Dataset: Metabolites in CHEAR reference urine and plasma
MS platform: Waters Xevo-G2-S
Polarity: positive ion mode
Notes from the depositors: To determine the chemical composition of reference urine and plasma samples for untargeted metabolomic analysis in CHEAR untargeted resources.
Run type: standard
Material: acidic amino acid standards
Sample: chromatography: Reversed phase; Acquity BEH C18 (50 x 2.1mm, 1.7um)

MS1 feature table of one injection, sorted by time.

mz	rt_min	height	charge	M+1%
376.073	3.64	5.6e2	-	-
290.002	3.64	4.9e2	-	-
255.069	3.64	4.1e2	-	-
143.983	3.64	2.6e2	-	-
502.137	3.64	2.6e2	-	-
195.037	3.64	2.5e2	-	-
558.306	3.66	1.0e3	-	-
174.957	3.66	6.8e2	-	-
1133.538	3.66	6.1e2	-	-
525.114	3.66	5.7e2	-	-
111.014	3.66	4.5e2	-	-
375.042	3.66	3.7e2	-	-
1114.576	3.66	3.6e2	-	-
205.962	3.66	2.8e2	-	-
143.997	3.68	1.2e3	-	-
178.122	3.68	8.0e2	-	-
273.029	3.68	7.8e2	-	-
251.984	3.68	4.6e2	-	-
258.893	3.68	4.2e2	-	-
176.952	3.68	3.9e2	-	-
390.075	3.68	3.8e2	-	-
194.022	3.68	3.8e2	-	-
81.520	3.68	3.5e2	-	-
254.059	3.70	1.4e3	-	-
1113.524	3.70	1.3e3	-	-
154.060	3.70	9.0e2	-	-
579.284	3.70	6.0e2	-	-
170.099	3.70	4.9e2	-	-
411.012	3.70	4.0e2	-	-
276.060	3.70	2.5e2	-	-
171.102	3.71	4.9e2	-	-
114.973	3.71	4.8e2	-	-
154.990	3.71	4.1e2	-	-
286.885	3.71	3.6e2	-	-
754.192	3.71	3.0e2	-	-
139.988	3.73	1.6e3	1	19
128.061	3.73	7.5e2	-	-
156.082	3.73	6.2e2	-	-
195.526	3.73	6.1e2	-	-
1113.599	3.73	5.2e2	-	-
